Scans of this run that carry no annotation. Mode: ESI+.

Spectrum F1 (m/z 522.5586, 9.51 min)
520.596	36
520.557	100
520.306	49
519.403	54
519.208	45
508.381	49
503.325	76
464.512	53
463.351	54
455.269	64
453.282	68
441.284	43
411.190	43
337.230	47
333.194	54
320.865	46
317.964	64
317.918	71
184.901	50
163.156	54

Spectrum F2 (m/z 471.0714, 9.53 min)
469.295	46
469.252	36
468.807	17
468.527	16
468.276	13
450.305	16
404.986	14
398.264	13
395.166	22
338.141	13
306.898	13
287.049	13
286.041	33
268.025	18
266.005	15
263.726	13
226.952	15
218.067	14
210.071	13
208.077	14
204.096	17
174.948	17
174.107	17
173.116	37
172.116	100
155.138	14
128.145	15
117.058	19
116.054	66
108.016	16

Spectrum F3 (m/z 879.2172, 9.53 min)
475.098	8
474.106	11
473.104	49
472.108	24
471.105	100
286.036	4
172.115	18

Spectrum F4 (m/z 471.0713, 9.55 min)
469.517	6
469.383	5
469.294	25
468.815	5
468.510	6
432.161	4
431.161	7
399.201	4
395.160	5
322.232	5
318.202	4
303.090	4
288.031	9
286.039	6
284.038	5
270.041	6
268.023	6
262.081	4
252.052	5
226.955	6
208.073	7
202.986	5
174.112	4
173.121	9
172.117	100
161.011	4
128.142	10
116.053	18
114.066	4

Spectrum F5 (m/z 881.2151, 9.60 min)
475.099	16
474.104	14
473.102	59
472.107	24
471.105	100
336.934	4
226.954	9
172.115	11

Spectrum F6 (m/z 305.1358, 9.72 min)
303.230	85
303.141	68
303.106	72
266.907	68
263.205	92
263.179	100
245.902	92
238.908	62
216.896	65
215.112	65
193.095	63
144.106	68

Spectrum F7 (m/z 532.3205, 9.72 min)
530.373	100
530.328	51
529.873	52
529.841	67
529.806	59
529.409	96
529.379	48
525.301	58
522.354	77
521.882	77
521.355	52
496.314	56
489.305	56
464.147	56
457.323	55
400.876	64
398.117	56
396.895	54
395.224	64
365.344	61
362.918	67
312.309	64
284.308	68
243.940	61
232.133	77
226.972	54
226.951	81
189.088	65

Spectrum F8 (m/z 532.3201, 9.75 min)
530.407	59
530.300	23
529.891	74
529.378	73
529.316	34
525.290	34
522.374	35
521.864	43
521.370	100
500.347	38
496.838	34
493.279	27
491.275	31
467.243	34
465.902	29
465.205	27
395.236	40
380.784	33
363.153	39
336.248	41
329.230	30
313.756	33
299.171	35
226.945	41
210.111	36
186.085	35
177.115	45
160.814	41
144.077	34

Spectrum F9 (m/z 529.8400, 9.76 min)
527.390	100
527.276	34
521.873	42
521.373	33
513.368	36
493.009	37
491.248	30
466.491	30
433.244	39
430.908	31
427.170	41
417.245	46
409.297	37
395.736	43
395.225	45
391.909	36
358.268	44
346.778	37
345.168	45
342.320	36
342.258	45
329.248	31
320.178	32
288.919	36
287.811	41
276.159	31
254.141	45
232.130	33
226.948	49
197.077	34
168.919	29
137.135	35
100.069	34

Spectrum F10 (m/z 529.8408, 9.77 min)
527.399	100
527.328	50
526.396	36
522.942	55
522.375	75
521.859	46
521.363	80
503.298	35
497.832	38
482.303	38
481.246	51
473.292	36
464.890	36
432.099	38
429.394	40
401.435	35
398.244	48
377.201	37
362.926	34
325.260	37
226.961	40
221.142	39
177.114	39
171.067	51
169.194	36
140.145	56
127.154	35

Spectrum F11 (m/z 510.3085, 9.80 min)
508.571	74
508.387	23
508.334	66
508.076	37
507.801	52
507.322	100
499.861	71
499.360	64
489.812	34
472.868	34
471.104	77
470.358	28
467.356	27
466.233	46
465.254	27
441.303	38
440.230	40
374.024	29
373.201	39
334.798	36
315.803	30
314.737	38
305.178	27
235.101	33
226.963	34
198.229	28
192.979	27
133.090	53

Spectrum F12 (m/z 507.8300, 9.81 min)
505.344	100
505.270	80
505.190	87
500.392	71
499.344	73
496.328	66
481.268	58
477.848	53
472.743	75
471.103	97
464.538	60
459.227	66
456.354	49
442.868	55
399.213	56
378.156	62
373.708	58
373.206	55
369.876	60
360.259	56
333.322	58
276.156	51
254.887	62
253.288	87
253.111	57
222.155	57
221.136	52
191.107	60
188.099	64
181.095	60
177.110	56
169.046	58
147.080	60
135.000	52
133.088	53

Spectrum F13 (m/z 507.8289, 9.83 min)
506.306	46
504.815	60
500.356	49
499.856	46
499.357	100
493.747	46
483.317	49
471.104	88
465.164	45
455.003	50
453.782	62
448.108	55
442.888	61
424.317	54
400.255	51
373.201	56
329.183	49
254.290	46
243.152	65
236.011	59
225.154	60
220.937	49
216.916	46
177.113	52
153.091	54
133.090	74
113.059	48

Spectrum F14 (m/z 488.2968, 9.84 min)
486.351	28
486.292	30
485.790	23
485.397	29
485.334	29
485.284	100
485.242	22
481.273	43
478.333	30
472.960	22
459.160	23
453.800	26
442.981	24
433.446	19
362.714	25
352.904	23
351.702	31
351.205	33
302.692	30
258.892	25
227.954	31
226.950	17
217.104	22
210.113	34
207.131	27
188.107	38
185.080	26
157.107	23
144.078	35

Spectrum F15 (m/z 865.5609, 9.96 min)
863.653	48
863.481	40
863.082	38
855.844	47
843.596	39
806.606	36
798.861	37
785.779	42
765.412	41
753.864	36
734.165	39
733.157	45
665.891	39
661.376	43
648.657	50
596.159	43
583.318	41
566.886	39
505.363	39
494.168	40
473.132	37
471.106	37
465.246	49
461.204	35
425.195	43
402.927	42
388.847	71
386.239	44
365.292	60
312.043	35
286.093	46
267.139	44
243.939	45
226.951	100
158.963	40
132.976	37

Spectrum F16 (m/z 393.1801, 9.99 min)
391.201	67
391.106	100
360.331	73
329.241	80
158.968	84
149.027	82
140.030	94

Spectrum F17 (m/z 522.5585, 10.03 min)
520.279	54
519.833	50
519.594	56
519.327	100
518.302	89
515.114	48
503.316	45
498.165	54
492.285	45
488.338	49
487.433	55
479.855	45
469.650	61
456.856	68
456.273	60
455.330	49
442.776	77
429.274	50
388.855	54
385.902	46
372.164	83
337.158	62
297.206	46
259.077	45
249.101	50
240.266	62
237.134	63
228.236	50
226.946	78
216.937	62
214.150	60
198.101	46
184.882	45
177.118	83

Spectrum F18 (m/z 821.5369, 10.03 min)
819.525	52
818.669	52
817.439	57
755.453	49
749.570	48
648.940	51
563.018	67
556.184	48
524.827	46
523.588	46
522.232	59
510.366	51
487.310	49
415.881	44
413.086	53
410.913	54
410.111	48
397.185	51
367.214	44
362.915	44
345.893	58
341.269	70
330.893	47
329.241	62
270.989	51
266.979	59
226.950	100
220.982	76
216.922	51
215.130	72
158.960	51

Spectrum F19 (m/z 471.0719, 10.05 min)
469.503	14
469.288	46
469.255	21
468.795	13
468.489	16
468.299	41
455.347	12
451.504	13
443.764	14
439.854	16
433.364	14
395.163	14
386.168	14
337.139	14
336.934	16
329.237	12
307.162	12
305.152	20
288.030	12
287.153	18
287.043	15
266.983	13
265.963	28
241.195	13
232.976	13
221.979	19
184.893	15
174.115	15
172.114	100
166.092	21
132.989	12
129.987	13
128.144	17
118.055	13
116.056	39

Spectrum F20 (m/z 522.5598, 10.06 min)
520.966	68
520.769	56
520.582	54
520.011	57
519.834	65
519.317	62
509.327	60
485.804	76
481.368	83
481.259	64
475.454	67
455.394	59
447.329	73
446.374	65
445.047	75
439.159	76
437.499	70
437.345	73
357.267	84
320.861	64
317.903	62
283.263	64
271.317	100
270.321	67
270.285	57
268.317	68
252.915	86
210.117	64
209.146	84
180.021	65
156.987	71
150.024	70
121.063	71

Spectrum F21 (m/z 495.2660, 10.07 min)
493.310	13
492.364	16
469.284	16
460.323	17
455.317	16
455.126	27
437.250	13
430.908	13
430.280	20
430.251	17
429.216	16
427.205	19
414.275	15
408.099	16
377.170	17
357.161	21
336.244	14
325.016	16
294.942	12
288.923	29
284.295	17
226.952	100
220.931	17
158.964	29
108.082	17

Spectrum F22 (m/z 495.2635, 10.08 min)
493.318	14
492.740	22
492.144	27
491.531	18
476.227	19
455.377	25
455.284	22
455.131	17
447.216	21
431.259	19
430.912	24
421.907	19
415.280	19
414.267	24
413.262	24
404.982	19
375.183	21
362.930	38
359.150	23
325.181	21
288.924	24
283.269	19
270.282	42
257.150	23
256.254	22
226.953	100
213.801	23
188.099	31
158.967	51
90.979	29

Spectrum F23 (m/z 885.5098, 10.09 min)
497.309	12
496.302	40
495.300	100
494.567	6
414.271	11
413.267	45

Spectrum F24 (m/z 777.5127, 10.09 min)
771.770	58
731.476	40
554.871	49
515.877	47
499.902	42
495.302	54
471.290	53
454.312	47
444.842	46
414.265	49
413.263	67
390.280	39
389.871	45
386.219	41
385.156	57
382.253	40
377.808	42
371.312	54
338.152	64
316.918	44
306.888	46
305.908	45
305.164	39
294.936	40
284.000	41
272.147	45
264.255	47
255.230	45
254.893	43
243.947	46
226.949	49
164.920	52
158.983	52
158.965	100
140.072	51
135.005	61

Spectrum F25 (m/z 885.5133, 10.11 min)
608.258	4
531.229	5
497.315	12
496.303	28
495.300	100
494.563	9
473.098	7
472.113	5
414.270	9
413.267	36
362.941	4
226.952	8

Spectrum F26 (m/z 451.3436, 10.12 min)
449.199	4
419.259	4
414.271	22
413.265	100
367.096	5
323.218	4
311.185	4
301.135	7
189.016	4
129.998	4

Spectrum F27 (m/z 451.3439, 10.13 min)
414.270	19
413.318	6
413.266	100

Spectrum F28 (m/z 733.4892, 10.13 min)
731.512	52
731.420	47
730.599	45
598.760	43
537.490	53
527.885	48
503.293	45
465.228	52
441.817	57
413.255	45
375.198	48
374.243	60
362.932	80
353.340	58
351.902	55
345.237	50
343.213	85
342.287	58
342.258	52
341.276	76
339.243	52
328.915	53
305.178	57
297.079	49
273.099	51
270.982	43
265.959	56
256.955	53
243.945	48
242.928	48
226.951	100
196.912	45
196.084	53
177.109	50
175.960	63
158.963	91

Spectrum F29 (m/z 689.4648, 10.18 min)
687.579	77
687.534	44
687.472	52
687.383	51
687.270	56
686.512	64
685.508	50
654.939	51
621.935	54
621.362	49
619.523	41
611.372	34
577.188	64
550.927	50
460.952	71
430.910	62
430.859	76
416.892	44
406.954	54
368.206	46
362.923	46
337.128	59
335.301	66
281.187	57
242.002	60
226.946	100
197.975	45
149.019	54
128.959	76

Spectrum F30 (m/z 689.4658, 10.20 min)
687.411	100
687.336	75
686.952	67
686.444	67
685.605	61
685.555	63
685.443	49
659.488	91
651.435	65
600.275	82
523.456	63
515.254	77
500.316	61
463.308	61
457.294	77
447.906	88
421.891	79
420.886	82
419.952	67
418.931	93
408.911	88
385.179	68
374.247	68
362.934	74
329.237	70
293.234	61
284.295	63
279.914	84
226.954	68
158.965	81
150.131	79
121.061	67

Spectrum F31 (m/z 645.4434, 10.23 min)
643.523	46
643.478	37
643.371	70
642.568	29
642.417	59
629.484	40
575.540	39
573.308	52
570.230	52
567.426	40
545.876	71
507.135	82
479.201	61
473.099	37
471.109	55
439.854	40
430.384	45
374.230	37
372.183	56
362.928	46
342.825	38
333.224	41
318.212	40
295.148	47
287.154	40
286.965	61
260.883	42
226.954	100
125.109	46

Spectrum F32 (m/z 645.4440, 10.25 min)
643.877	50
643.518	36
643.422	58
643.325	45
642.916	61
642.581	45
642.460	100
641.550	54
608.871	51
575.111	50
558.258	46
511.189	51
498.898	51
489.064	51
472.986	48
471.110	53
444.863	44
442.128	49
441.868	55
379.148	61
374.883	46
374.221	54
371.156	60
317.195	59
315.012	48
312.767	70
302.979	48
297.014	54
294.943	44
265.983	49
255.240	51
226.953	32
217.113	45
159.121	61
116.081	59

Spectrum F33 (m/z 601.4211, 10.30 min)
599.529	47
599.425	41
599.331	66
598.897	41
598.449	76
598.415	40
598.376	51
567.359	54
565.295	58
558.564	51
535.215	43
487.867	48
475.324	42
463.865	43
433.920	55
428.298	46
401.989	43
401.155	54
399.873	38
380.954	50
375.202	47
363.248	52
332.940	41
327.197	49
309.149	45
288.335	51
243.195	59
228.955	39
226.948	87
201.074	39
200.950	48
199.054	43
194.086	39
173.077	50
172.980	38
158.963	100

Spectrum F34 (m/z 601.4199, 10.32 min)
599.401	54
599.288	54
598.925	100
598.398	34
598.152	30
595.906	36
566.913	36
563.144	33
558.559	29
479.249	34
474.305	75
470.392	30
469.960	29
463.886	31
401.931	22
399.233	33
397.882	30
395.382	30
379.913	42
362.916	40
298.981	45
295.811	30
289.085	37
267.141	29
226.954	68
185.150	49
173.079	34
158.970	34

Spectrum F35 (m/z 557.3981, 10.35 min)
555.871	52
555.381	100
555.288	39
554.871	55
554.406	61
554.362	99
554.144	73
553.882	58
543.401	66
523.346	64
519.530	58
515.312	63
498.266	61
490.318	69
466.512	85
463.792	66
454.490	58
423.272	57
373.254	52
362.933	82
353.995	61
352.889	64
303.002	69
294.941	78
283.966	52
282.088	67
243.124	60
230.031	60
226.950	57
216.925	67
214.966	57
148.059	60
134.963	54

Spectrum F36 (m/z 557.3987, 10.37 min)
555.386	23
554.869	100
554.528	31
554.444	37
554.361	73
553.860	30
553.367	29
524.366	41
509.548	42
491.191	34
488.848	34
488.333	41
472.898	35
453.328	29
436.285	31
430.921	31
427.849	34
424.907	29
405.002	32
403.186	28
393.217	34
388.815	27
362.933	35
337.146	41
314.197	27
288.916	28
282.322	35
265.959	30
226.953	70
150.978	41
108.082	38

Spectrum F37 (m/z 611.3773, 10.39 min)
609.448	53
609.341	46
608.965	56
603.317	52
595.849	62
581.287	67
576.379	65
545.873	54
541.892	48
540.869	44
536.593	47
526.292	46
524.805	44
439.292	52
415.253	51
406.951	47
379.915	44
359.769	74
337.140	46
336.926	43
322.157	59
310.316	56
303.970	52
270.977	53
252.918	47
252.880	60
226.953	93
200.953	52
184.891	49
173.158	72
158.964	100
149.056	47
122.106	56

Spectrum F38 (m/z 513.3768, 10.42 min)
511.852	36
511.602	31
511.568	31
511.357	75
511.310	30
511.247	32
510.552	27
510.343	80
474.103	31
473.108	34
471.109	29
459.458	32
450.195	28
449.191	33
444.020	28
443.282	27
434.185	40
397.827	27
394.224	37
393.289	28
381.300	27
378.938	30
327.197	29
319.790	37
316.794	29
307.982	30
306.899	64
289.092	31
243.942	50
243.121	30
226.950	100
198.956	29
175.949	35
173.118	30
158.965	28
117.086	28

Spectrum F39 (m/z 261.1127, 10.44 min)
259.269	23
259.144	26
259.118	100
259.094	43
244.220	28
192.101	26
128.876	30
121.054	22

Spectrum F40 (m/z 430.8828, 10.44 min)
429.368	22
429.319	19
429.289	6
428.285	20
428.214	8
416.249	7
389.380	8
369.279	7
362.931	13
349.190	9
327.211	7
323.246	11
313.304	8
311.283	11
310.287	7
307.183	7
294.949	7
275.253	8
261.031	8
253.202	8
244.220	8
235.952	7
226.951	100
214.164	9
199.138	7
187.153	8
175.113	7
164.986	8
161.092	8
158.963	23
157.094	8
150.126	7
142.161	8
131.092	8
125.098	9

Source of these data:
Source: Cyanobacteria
Instrument: maXis
Preparation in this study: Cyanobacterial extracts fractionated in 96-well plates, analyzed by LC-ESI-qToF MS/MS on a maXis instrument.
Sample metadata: method: LC-ESI-qToF MS/MS, maXis
Title: Cyanobacteria
MassIVE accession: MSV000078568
